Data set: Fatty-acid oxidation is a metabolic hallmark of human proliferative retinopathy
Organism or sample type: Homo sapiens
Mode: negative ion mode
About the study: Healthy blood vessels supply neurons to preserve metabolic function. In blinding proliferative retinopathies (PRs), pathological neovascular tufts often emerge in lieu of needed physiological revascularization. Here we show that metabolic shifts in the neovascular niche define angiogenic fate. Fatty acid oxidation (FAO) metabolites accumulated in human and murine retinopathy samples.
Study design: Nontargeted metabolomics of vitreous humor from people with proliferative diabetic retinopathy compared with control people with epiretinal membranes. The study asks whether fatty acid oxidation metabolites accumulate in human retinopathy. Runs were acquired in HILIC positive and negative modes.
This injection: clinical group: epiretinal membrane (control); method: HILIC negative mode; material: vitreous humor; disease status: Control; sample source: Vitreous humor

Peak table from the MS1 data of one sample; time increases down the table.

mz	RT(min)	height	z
107.035	1.78	8.2e5	-
219.046	1.78	4.3e5	-
223.020	1.78	3.6e5	-
255.144	1.79	1.8e5	-
153.017	1.79	9.3e5	1
120.038	1.79	7.8e5	-
83.014	1.79	7.7e5	-
113.028	1.80	1.6e5	-
125.024	1.81	1.3e6	-
101.934	1.81	2.4e5	-
361.136	1.81	2.0e5	-
179.048	1.82	7.3e5	-
156.991	1.83	1.9e5	-
120.038	1.83	1.3e6	-
142.020	1.83	7.0e5	-
179.045	1.83	3.3e5	-
264.160	1.83	1.8e5	-
107.035	1.84	1.5e6	1
212.085	1.84	6.9e5	-
309.171	1.84	2.5e5	-
181.080	1.84	1.8e5	-
161.052	1.84	1.8e5	-
141.001	1.84	2.1e5	-
211.109	1.84	1.7e5	-
89.021	1.85	4.7e5	-
217.036	1.85	2.4e5	-
164.058	1.86	3.8e5	-
385.081	1.86	2.2e5	-
143.021	1.86	1.6e5	-
217.038	1.86	1.9e5	-
113.020	1.87	3.3e5	-
293.176	1.87	2.5e5	-
179.048	1.88	1.2e6	-
463.328	1.88	3.3e5	-
119.031	1.88	2.8e5	-
113.020	1.89	3.9e5	-
212.090	1.89	2.9e5	-
156.991	1.90	2.3e5	-
119.031	1.91	3.4e5	-
73.018	1.91	2.7e5	-
103.004	1.91	2.0e5	-
179.071	1.92	2.2e5	-
113.020	1.92	4.1e5	-
228.160	1.92	2.1e5	-
103.040	1.92	2.0e5	-
355.107	1.92	1.9e5	-
143.029	1.93	2.3e5	-
407.436	1.93	1.9e5	-
300.102	1.94	1.9e5	-
178.981	1.94	1.7e5	-
101.021	1.94	4.3e5	-
117.019	1.94	2.3e5	-
179.069	1.95	4.0e5	-
99.009	1.95	5.5e5	-
161.039	1.95	4.0e5	-
179.132	1.95	2.6e5	-
321.081	1.95	5.5e5	-
113.020	1.96	5.5e5	-
385.071	1.96	4.0e5	-
119.031	1.96	3.3e5	-
112.986	1.96	2.3e5	-
547.169	1.96	2.1e5	-
121.039	1.97	5.9e5	-
119.039	1.97	4.9e5	-
113.028	1.97	6.1e5	-
133.039	1.98	2.4e5	-
261.059	1.98	1.2e6	-
81.035	1.98	7.6e5	-
201.038	1.99	7.4e5	-
280.979	1.99	2.1e5	-
361.125	1.99	5.7e5	-
103.029	1.99	4.4e5	-
270.091	1.99	2.3e5	-
97.029	2.00	1.4e6	-
87.045	2.00	1.2e6	-
163.050	2.00	7.3e5	-
99.009	2.00	5.9e5	-
145.039	2.00	4.3e5	-
564.133	2.00	4.2e5	-
271.085	2.00	2.9e5	-
299.099	2.00	1.2e6	-
99.045	2.00	9.4e5	-
212.084	2.00	6.0e5	-
419.087	2.00	3.0e5	-
528.997	2.00	2.9e5	-
269.088	2.01	1.5e6	-
479.053	2.01	5.7e5	-
171.028	2.01	4.3e5	-
126.028	2.01	3.8e5	-
191.057	2.01	2.3e5	-
311.169	2.01	2.3e5	-
72.017	2.02	1.8e6	-
563.130	2.02	1.7e6	-
381.102	2.02	4.0e5	-
547.168	2.02	2.3e5	-
208.069	2.02	2.0e5	-
311.099	2.02	2.0e5	-
517.159	2.02	4.4e5	-
101.021	2.02	4.6e5	-
179.063	2.03	1.8e6	-
161.051	2.03	4.1e5	-
133.051	2.03	2.8e5	-
529.018	2.03	2.3e5	-
221.067	2.03	1.3e6	-
96.017	2.03	4.4e5	-
153.017	2.04	1.1e6	-
132.038	2.04	1.1e6	-
218.033	2.04	6.0e5	-
179.002	2.04	4.7e5	-
275.054	2.04	2.8e5	-
323.044	2.04	2.8e5	-
115.040	2.04	1.6e6	-
179.050	2.04	1.5e6	-
72.993	2.04	6.0e5	-
113.029	2.04	5.5e5	-
119.039	2.04	4.7e5	-
265.148	2.04	2.9e5	-
403.072	2.05	4.3e5	-
143.029	2.05	3.2e5	-
226.065	2.05	1.9e5	-
88.012	2.05	3.6e5	-
182.064	2.05	2.5e5	-
75.009	2.06	5.9e5	-
242.176	2.06	6.4e5	-
435.297	2.06	3.1e5	-
179.049	2.06	1.9e6	-
179.067	2.06	7.5e5	-
113.021	2.06	5.7e5	-
119.031	2.06	4.8e5	-
161.039	2.06	4.2e5	-
305.082	2.06	2.8e5	-
89.030	2.06	2.3e5	-
228.160	2.06	2.1e5	-
221.012	2.07	6.5e5	-
385.062	2.07	3.4e5	-
298.990	2.07	3.9e5	-
113.029	2.08	4.7e5	-
113.021	2.08	3.7e5	-
368.109	2.09	1.1e6	-
108.038	2.09	1.7e5	-
157.037	2.09	6.1e5	-
194.082	2.09	5.0e5	-
180.056	2.09	2.3e5	-
355.107	2.09	2.2e5	-
103.040	2.09	1.8e5	-
213.075	2.10	4.8e5	-
79.650	2.10	3.0e5	-
714.366	2.10	1.6e5	-
105.019	2.11	4.6e5	-
153.188	2.11	2.8e5	-
311.169	2.11	2.0e5	-
131.037	2.11	1.8e5	-
137.036	2.11	2.2e5	-
141.001	2.11	1.7e5	-
100.156	2.12	2.6e5	-
547.168	2.12	1.9e5	-
217.038	2.12	1.8e5	-
173.009	2.12	1.7e5	-
99.749	2.12	1.6e5	-
242.052	2.13	1.8e6	-
369.111	2.13	2.8e5	-
103.004	2.13	1.9e5	-
130.087	2.13	1.6e5	-
212.086	2.13	6.4e5	-
212.089	2.13	2.4e5	-
101.934	2.13	1.8e5	-
100.934	2.13	1.1e6	-
123.012	2.13	6.4e5	-
141.001	2.13	1.7e5	-
255.144	2.14	2.0e5	-
212.062	2.15	2.7e5	-
293.176	2.16	2.5e5	-
84.009	2.16	2.0e5	-
223.020	2.16	3.5e5	-
115.921	2.16	1.7e5	-
83.014	2.17	4.3e5	-
127.001	2.18	6.8e5	-
94.981	2.18	1.9e6	-
153.031	2.18	1.5e6	-
244.066	2.19	1.7e6	-
214.079	2.19	3.1e5	1
148.991	2.20	3.2e5	-
275.054	2.20	2.5e5	-
245.066	2.20	2.4e5	-
90.986	2.21	7.6e5	-
76.970	2.23	1.4e6	-
85.030	2.23	7.2e5	-
71.014	2.23	1.6e6	-
123.012	2.24	8.8e5	-
128.072	2.24	7.7e5	-
90.986	2.25	9.1e5	-
85.029	2.25	4.9e5	-
131.035	2.26	5.5e5	-
119.035	2.27	1.5e6	-
119.017	2.27	8.6e5	-
341.109	2.27	3.3e5	1
163.113	2.27	1.9e5	-
119.035	2.28	1.4e6	-
211.010	2.28	2.3e5	-
156.944	2.28	2.3e5	-
100.934	2.29	9.0e5	-
123.012	2.29	8.7e5	-
76.970	2.30	1.5e6	-
119.035	2.30	1.5e6	-
200.989	2.31	1.9e6	-
168.963	2.31	1.4e6	-
71.014	2.31	9.6e5	-
128.072	2.31	9.2e5	1
158.912	2.31	3.1e5	-
110.993	2.31	2.0e5	-
95.980	2.31	1.8e5	-
119.035	2.32	1.2e6	-
187.973	2.32	9.5e5	-
155.947	2.32	3.3e5	-
76.970	2.33	1.6e6	-
119.017	2.33	1.0e6	-
143.035	2.34	7.1e5	-
246.940	2.34	4.6e5	-
158.119	2.34	2.2e5	-
299.063	2.34	4.8e5	-
113.025	2.35	1.5e6	-
247.041	2.35	6.0e5	-
130.062	2.35	4.4e5	-
188.971	2.35	6.5e5	-
160.912	2.35	3.3e5	-
212.061	2.35	2.7e5	-
201.989	2.35	2.4e5	-
146.966	2.35	2.3e5	-
76.970	2.36	1.7e6	-
168.963	2.36	1.2e6	-
88.040	2.36	1.2e6	-
109.996	2.36	2.9e5	-
254.961	2.36	2.2e5	-
169.963	2.36	1.6e5	-
253.021	2.36	1.4e6	-
232.925	2.36	7.8e5	-
330.998	2.37	2.2e5	-
88.040	2.37	1.5e6	-
123.012	2.38	9.0e5	-
85.029	2.38	2.6e5	-
141.001	2.38	1.6e5	-
101.024	2.39	1.0e6	-
212.067	2.39	8.0e5	-
130.062	2.39	9.3e5	-
119.035	2.39	8.6e5	-
267.036	2.39	5.7e5	-
129.019	2.39	3.1e5	-
249.038	2.39	2.5e5	-
71.014	2.40	7.1e5	-
213.075	2.40	4.1e5	-
254.020	2.40	1.7e5	-
175.036	2.41	2.9e5	-
404.105	2.41	2.1e5	-
232.979	2.41	3.4e5	-
130.062	2.41	1.2e6	-
130.082	2.41	3.5e5	-
121.030	2.42	2.3e5	-
85.029	2.42	2.2e5	-
179.048	2.42	1.6e5	-
76.970	2.43	1.5e6	-
175.037	2.43	3.0e5	-
84.009	2.43	1.7e5	-
119.035	2.44	6.3e5	-
326.146	2.44	3.0e5	-
377.086	2.44	2.8e5	1
181.060	2.44	2.6e5	-
165.042	2.44	1.9e5	-
359.120	2.44	1.7e5	-
287.044	2.44	1.6e5	-
130.082	2.44	4.8e5	-
131.084	2.44	4.0e5	-
274.060	2.45	2.9e5	-
221.012	2.45	5.2e5	-
318.069	2.45	3.8e5	-
147.086	2.45	2.2e5	-
170.080	2.45	1.7e5	-
85.029	2.46	1.8e5	-
111.761	2.46	1.6e5	-
304.053	2.46	7.0e5	1
214.079	2.46	2.7e5	-
95.980	2.46	1.8e5	-
356.175	2.47	1.4e6	1
100.934	2.47	8.3e5	-
240.081	2.47	6.7e5	1
119.035	2.47	6.3e5	-
226.075	2.47	2.5e5	-
283.164	2.47	3.3e5	1
283.139	2.48	3.2e5	-
225.062	2.48	3.6e5	-
76.970	2.48	1.4e6	-
212.067	2.48	8.9e5	-
311.154	2.48	5.2e5	-
184.096	2.48	2.5e5	-
293.176	2.48	1.8e5	-
156.103	2.49	5.9e5	1
130.091	2.49	6.1e5	-
261.059	2.51	2.1e5	-
283.114	2.51	5.6e5	1
152.044	2.51	3.4e5	-
310.126	2.51	2.2e5	-
85.029	2.51	1.9e5	-
212.067	2.51	9.3e5	-
100.934	2.51	8.3e5	-
84.009	2.51	1.6e5	-
286.047	2.52	1.7e5	1
76.970	2.53	1.5e6	-
125.018	2.53	1.9e5	-
212.067	2.54	1.1e6	-
215.039	2.54	1.7e5	-
138.020	2.54	1.6e5	-
117.001	2.54	1.6e5	-
199.171	2.54	1.6e5	-
112.052	2.54	1.6e5	-
173.958	2.55	1.1e6	-
127.001	2.55	7.2e5	-
285.047	2.55	1.9e6	-
119.017	2.55	1.0e6	-
196.994	2.55	4.1e5	-
143.035	2.55	3.5e5	-
188.978	2.55	1.6e5	-
174.955	2.55	7.5e5	-
175.035	2.56	3.7e5	-
383.120	2.56	2.2e5	-
173.009	2.56	2.1e5	-
256.236	2.56	1.8e5	-
514.303	2.56	1.8e5	-
116.072	2.57	8.9e5	-
85.029	2.57	1.6e5	-
212.067	2.58	7.9e5	-
175.037	2.58	2.9e5	-
212.061	2.58	2.1e5	-
113.022	2.58	6.1e5	-
142.021	2.59	1.4e6	-
220.119	2.59	4.9e5	-
175.036	2.59	3.7e5	-
141.011	2.59	2.5e5	-
137.036	2.59	2.1e5	-
208.073	2.60	1.2e6	1
125.018	2.60	6.2e5	-
351.094	2.60	4.4e5	-
246.995	2.60	1.8e5	-
138.020	2.60	1.7e5	-
168.963	2.60	1.1e6	-
157.033	2.60	2.2e5	-
365.110	2.61	2.4e5	-
119.017	2.62	1.1e6	-
146.966	2.62	3.2e5	-
205.054	2.62	2.9e5	-
144.067	2.62	2.5e5	-
177.040	2.62	1.7e6	-
202.987	2.62	1.8e5	-
177.047	2.63	3.8e5	-
227.202	2.63	1.8e5	-
316.117	2.63	2.7e5	-
212.084	2.64	5.5e5	-
233.046	2.64	2.4e5	-
125.018	2.64	6.5e5	-
202.054	2.64	2.0e5	-
247.062	2.64	2.0e5	-
291.102	2.64	1.9e5	-
271.085	2.65	1.8e6	1
113.022	2.65	1.0e6	-
217.003	2.65	5.9e5	-
459.313	2.65	2.5e5	-
334.144	2.65	2.3e5	-
416.270	2.65	3.3e5	-
254.961	2.65	2.4e5	-
213.075	2.65	3.8e5	-
390.255	2.65	3.4e5	-
116.067	2.65	3.0e5	-
71.014	2.66	3.5e5	-
138.020	2.66	1.8e5	-
141.011	2.66	5.2e5	-
178.087	2.67	2.4e5	-
493.318	2.67	3.0e5	-
220.065	2.67	2.8e5	-
212.061	2.67	2.7e5	-
432.265	2.67	2.0e5	-
250.108	2.67	1.8e5	-
391.239	2.67	1.7e5	-
94.981	2.68	1.7e6	-
113.022	2.68	1.4e6	-
99.006	2.68	1.1e6	-
306.149	2.68	1.8e5	-
201.026	2.68	1.7e5	-
257.070	2.68	8.0e5	-
71.014	2.68	2.7e5	-
121.030	2.68	2.3e5	-
475.307	2.68	2.1e5	-
143.035	2.68	2.0e5	-
141.001	2.68	1.7e5	-
197.068	2.69	1.7e6	-
226.075	2.69	1.8e5	-
568.387	2.69	4.3e5	1
551.359	2.69	4.0e5	-
304.053	2.69	2.7e5	-
212.061	2.69	2.6e5	-
314.105	2.69	2.4e5	-
296.135	2.69	1.0e6	1
582.403	2.69	3.9e5	1
